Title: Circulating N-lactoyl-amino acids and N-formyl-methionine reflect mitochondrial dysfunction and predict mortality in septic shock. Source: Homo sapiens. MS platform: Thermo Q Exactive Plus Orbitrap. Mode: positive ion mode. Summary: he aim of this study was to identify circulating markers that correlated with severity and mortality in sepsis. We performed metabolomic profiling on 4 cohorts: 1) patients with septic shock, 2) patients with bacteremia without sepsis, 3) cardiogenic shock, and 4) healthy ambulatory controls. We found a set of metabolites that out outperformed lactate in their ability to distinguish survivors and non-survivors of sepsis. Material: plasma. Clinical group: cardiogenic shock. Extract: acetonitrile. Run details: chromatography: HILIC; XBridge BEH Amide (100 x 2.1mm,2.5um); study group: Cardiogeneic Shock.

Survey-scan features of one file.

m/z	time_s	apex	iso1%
550.386	98	2.1e5	-
799.667	98	2.0e5	53
868.651	98	1.6e5	-
659.768	98	1.5e5	121
402.269	98	1.4e5	-
498.288	98	1.4e5	-
138.091	98	1.3e5	-
538.482	98	1.1e5	-
446.296	98	1.1e5	-
167.106	98	1.1e5	-
490.321	98	1.1e5	-
743.606	98	9.5e4	-
365.232	100	5.6e5	24
480.344	100	5.1e5	-
570.355	100	4.4e5	-
818.637	100	3.5e5	42
157.083	100	2.2e5	-
649.988	100	1.9e5	-
844.653	100	1.2e5	-
152.128	100	1.1e5	-
641.414	100	1.1e5	-
358.295	101	5.2e5	-
392.278	101	5.0e5	21
285.123	101	4.4e5	-
179.128	101	2.4e5	-
391.284	101	2.2e5	-
408.310	101	2.1e5	-
104.106	101	1.9e5	-
164.070	101	1.7e5	-
268.100	101	1.6e5	-
582.422	101	1.4e5	-
328.230	101	1.2e5	-
141.102	101	6.4e4	-
356.279	102	6.7e5	-
366.263	102	5.7e5	-
566.321	102	2.7e5	-
510.392	102	2.0e5	-
182.081	102	2.0e5	-
444.368	102	2.0e5	-
580.409	102	1.8e5	-
438.298	102	1.4e5	-
341.166	102	1.2e5	-
414.269	102	8.8e4	-
93.021	102	7.1e4	-
554.392	103	7.7e5	27
991.670	103	6.1e5	-
508.376	103	5.8e5	34
392.145	103	5.4e5	-
311.155	103	5.0e5	-
302.214	103	3.6e5	-
442.352	103	2.9e5	-
780.456	103	2.6e5	33
534.294	103	2.3e5	-
578.392	103	2.1e5	-
478.330	103	2.0e5	-
508.340	103	2.0e5	-
438.321	103	1.9e5	-
528.309	103	1.7e5	-
124.083	103	1.7e5	-
466.353	103	9.1e4	-
699.782	103	6.7e4	186
482.324	104	1.0e6	34
480.308	104	8.8e5	30
482.360	104	5.1e5	31
529.400	104	2.6e5	37
440.337	104	8.2e4	-
80.049	105	9.0e5	-
478.292	105	8.7e5	27
340.248	105	5.3e5	26
330.263	105	2.0e5	-
896.768	105	1.4e5	-
301.285	105	1.0e5	-
265.705	105	7.7e4	-
845.655	105	4.9e4	-
454.292	107	5.7e5	23
468.308	107	5.1e5	24
112.076	107	4.3e5	-
184.060	107	3.1e5	-
872.769	107	2.4e5	-
414.321	107	1.9e5	-
175.034	107	1.3e5	-
132.102	107	9.1e4	-
156.102	108	1.0e6	7
158.117	108	6.0e5	10
195.113	108	1.0e5	-
218.092	109	6.0e5	-
238.165	109	3.1e5	-
473.221	109	3.0e5	-
145.076	109	1.5e5	-
477.172	109	1.5e5	-
725.556	109	1.1e5	-
111.055	109	1.1e5	-
470.201	109	7.8e4	-
677.549	109	5.9e4	-
112.050	109	5.1e4	-
400.342	110	7.8e5	-
398.326	110	3.8e5	25
144.102	110	3.3e5	-
500.303	110	3.2e5	-
396.310	110	1.9e5	-
412.305	110	1.6e5	-
102.055	110	9.9e4	-
149.117	110	9.5e4	-
169.097	110	6.9e4	-
286.126	110	6.3e4	-
483.296	110	5.4e4	-
394.295	111	2.7e5	-
370.243	111	1.8e5	-
86.060	113	4.4e5	-
372.310	113	3.0e5	-
225.999	113	1.8e5	-
330.245	113	1.6e5	-
161.071	113	9.1e4	-
333.075	113	7.5e4	-
130.159	113	5.9e4	-
115.050	113	4.9e4	-
213.098	114	1.5e5	-
172.083	114	1.1e5	-
149.071	114	8.9e4	-
468.159	114	8.1e4	-
219.095	114	7.9e4	-
917.824	114	6.1e4	-
144.077	114	5.2e4	-
155.106	114	4.8e4	-
118.086	115	5.7e5	-
207.058	115	2.5e5	-
172.071	115	9.5e4	-
190.089	115	9.1e4	-
245.128	115	6.4e4	-
122.096	115	5.6e4	-
874.784	116	4.7e5	64
89.059	116	3.2e5	-
196.126	116	1.6e5	-
144.982	116	1.3e5	-
337.142	116	9.5e4	-
388.304	116	9.0e4	-
503.307	116	8.1e4	-
142.086	116	8.1e4	-
805.553	116	6.5e4	-
522.338	117	5.0e5	-
900.799	117	1.9e5	-
132.044	117	1.5e5	-
261.131	117	1.2e5	-
321.130	117	1.1e5	-
139.086	117	9.4e4	-
897.771	117	7.3e4	-
328.231	117	6.4e4	-
879.740	117	6.4e4	-
313.154	117	5.3e4	-
147.055	117	4.9e4	-
123.055	119	7.9e5	8
158.060	119	2.7e5	-
898.784	119	2.0e5	59
177.112	119	1.7e5	-
873.772	119	1.5e5	-
173.071	119	1.2e5	-
212.149	119	1.1e5	-
902.814	119	1.1e5	-
157.076	119	1.0e5	-
312.158	119	5.9e4	-
108.068	119	5.5e4	-
409.183	120	6.7e5	-
415.253	120	6.4e5	-
453.209	120	5.8e5	20
298.096	120	3.9e5	16
365.157	120	3.8e5	14
133.086	120	3.0e5	-
305.157	120	2.5e5	-
459.279	120	2.3e5	-
479.314	120	1.6e5	-
476.341	120	1.6e5	-
476.271	120	1.6e5	-
217.104	120	1.2e5	-
723.540	120	9.5e4	-
352.165	120	7.2e4	-
97.062	120	7.0e4	-
462.202	120	6.2e4	-
89.059	121	3.9e5	-
227.175	121	2.9e5	-
654.416	121	2.7e5	-
165.066	121	2.3e5	-
438.239	121	1.5e5	-
476.278	121	1.2e5	-
498.239	121	1.2e5	-
89.058	121	1.1e5	-
98.060	121	9.1e4	-
205.086	121	7.5e4	-
569.314	122	2.2e5	-
174.112	122	2.1e5	-
285.180	122	7.8e4	-
368.719	123	4.9e5	-
525.288	123	3.5e5	-
428.248	123	3.4e5	15
143.118	123	1.6e5	-
347.235	123	1.0e5	-
464.181	123	1.0e5	-
609.308	123	9.0e4	-
411.222	123	8.4e4	-
173.078	123	8.4e4	-
903.818	123	7.8e4	-
371.738	123	6.7e4	-
589.301	123	6.6e4	-
305.186	123	6.4e4	-
460.282	123	6.4e4	-
200.128	123	5.9e4	-
195.149	123	5.8e4	-
126.091	124	1.0e6	9
516.301	124	1.0e6	26
151.096	124	6.1e5	-
349.183	124	5.6e5	14
243.181	124	4.1e5	12
497.235	124	4.0e5	-
207.110	124	3.2e5	-
541.261	124	3.0e5	-
828.515	124	2.9e5	-
244.190	124	2.3e5	-
226.180	124	2.3e5	-
194.066	124	1.9e5	-
296.024	124	1.9e5	-
391.234	124	1.6e5	-
265.203	124	1.5e5	53
613.340	124	1.4e5	-
357.278	124	1.3e5	-
416.257	124	1.3e5	-
186.125	124	9.5e4	-
915.810	124	8.6e4	-
565.282	124	7.9e4	-
72.040	124	7.7e4	-
530.403	124	5.4e4	-
179.143	124	5.4e4	-
393.209	126	8.1e5	24
437.235	126	6.8e5	-
472.275	126	6.4e5	21
481.261	126	5.1e5	27
824.484	126	4.8e5	-
737.435	126	3.8e5	29
125.107	126	3.8e5	-
412.745	126	2.3e5	-
585.288	126	1.8e5	-
904.589	126	1.6e5	-
72.488	126	1.6e5	-
410.186	126	1.4e5	-
629.313	126	1.3e5	-
901.802	126	1.3e5	-
168.123	126	1.3e5	-
79.021	126	1.1e5	-
239.077	126	1.1e5	-
673.340	126	1.0e5	-
349.725	126	9.8e4	-
77.380	126	9.7e4	-
444.777	126	9.7e4	-
848.768	126	9.6e4	73
173.128	126	8.8e4	-
659.290	126	8.2e4	-
657.365	126	8.1e4	-
567.324	126	7.2e4	-
76.932	126	7.1e4	-
697.360	126	6.2e4	-
101.071	126	5.8e4	-
326.709	127	6.8e5	29
784.489	127	6.0e5	37
370.735	127	5.5e5	-
346.706	127	4.0e5	38
377.157	127	2.8e5	-
424.277	127	2.0e5	-
877.803	127	1.8e5	-
250.093	127	1.4e5	-
324.693	127	1.1e5	-
340.209	127	1.1e5	-
782.465	127	1.0e5	-
462.201	127	9.6e4	-
384.222	127	9.4e4	-
913.539	127	8.5e4	-
338.193	127	8.4e4	-
148.039	127	8.0e4	-
400.750	127	7.6e4	-
348.722	128	8.4e5	36
467.301	128	6.3e5	-
422.262	128	3.1e5	26
392.748	128	2.8e5	-
511.327	128	2.0e5	-
410.326	128	1.4e5	-
627.533	128	8.5e4	-
701.392	128	5.7e4	-
780.457	129	8.0e5	-
333.207	129	2.2e5	-
369.221	129	1.6e5	-
570.355	129	1.4e5	-
318.196	129	1.3e5	-
356.223	129	1.2e5	-
414.761	129	1.0e5	-
478.197	129	9.3e4	-
380.753	129	9.3e4	-
301.285	129	8.4e4	-
564.403	129	7.5e4	-
308.205	129	7.1e4	-
490.317	129	6.6e4	-
107.049	129	6.0e4	-
390.732	130	3.5e5	-
195.113	130	7.4e4	-
480.344	131	1.4e5	-
956.562	131	9.3e4	-
123.047	131	6.8e4	-
916.814	131	5.4e4	-
736.431	133	1.0e6	-
401.763	133	9.4e5	-
676.004	133	8.2e5	-
486.196	133	6.6e5	-
568.339	133	6.0e5	37
487.800	133	4.7e5	35
104.070	133	4.5e5	-
307.201	133	3.0e5	-
658.286	133	2.3e5	-
194.103	133	2.0e5	-
371.237	133	1.6e5	-
167.073	133	1.4e5	-
333.144	133	1.3e5	-
434.758	133	1.1e5	55
492.155	133	1.1e5	-
553.839	133	1.1e5	-
413.247	133	8.4e4	-
873.545	133	7.3e4	-
786.495	133	7.2e4	-
357.048	133	6.9e4	-
195.149	133	6.1e4	-
506.359	133	6.0e4	-
438.297	133	6.0e4	-
522.222	133	5.8e4	-
220.060	134	6.8e5	14
467.802	134	3.2e5	-
781.461	134	2.8e5	-
302.214	134	2.7e5	21
551.100	134	1.9e5	32
446.290	134	1.9e5	-
912.536	134	1.6e5	-
575.350	134	1.1e5	61
432.223	134	6.3e4	-
210.076	134	6.1e4	-
149.096	135	1.1e5	-
228.076	135	8.6e4	-
211.108	135	5.7e4	-
276.199	135	5.3e4	-
445.288	136	1.1e6	46
546.353	136	4.5e5	28
566.321	136	2.7e5	-
448.305	136	2.5e5	-
677.007	136	2.3e5	-
358.042	136	2.0e5	-
825.487	136	1.9e5	33
508.376	136	1.4e5	-
829.519	136	1.4e5	-
527.295	136	1.2e5	-
340.031	136	1.2e5	-
335.149	136	8.1e4	-
481.312	136	7.6e4	-
238.107	136	6.5e4	-
466.789	136	6.4e4	-
732.607	136	5.8e4	-
124.083	136	5.3e4	-
917.825	136	5.0e4	-
169.097	137	1.1e6	9
443.774	137	9.2e5	31
494.323	137	7.2e5	27
542.322	137	5.6e5	29
502.292	137	5.2e5	-
317.251	137	4.9e5	-
491.152	137	4.8e5	-
130.159	137	4.3e5	-
356.045	137	3.4e5	-
328.248	137	3.3e5	-
340.248	137	3.3e5	24
393.131	137	2.7e5	-
868.510	137	2.5e5	50
510.355	137	2.4e5	31
392.145	137	2.3e5	-
326.217	137	2.2e5	-
553.337	137	1.8e5	24
487.200	137	1.8e5	-
597.286	137	1.2e5	-
511.829	137	1.1e5	-
580.408	137	1.0e5	-
135.080	137	8.9e4	-
154.086	137	8.4e4	-
453.175	137	8.2e4	-
916.567	137	7.7e4	-
442.352	137	7.0e4	-
574.316	137	6.8e4	-
352.165	137	6.8e4	-
469.311	137	6.7e4	-
123.092	137	6.1e4	-
578.391	137	5.7e4	-
149.071	137	5.6e4	-
177.066	139	6.0e5	11
282.191	139	4.9e5	12
127.086	139	1.4e5	-
104.107	139	1.3e5	-
507.126	139	9.9e4	-
176.058	139	7.3e4	-
416.336	139	5.6e4	-
213.098	139	5.3e4	-
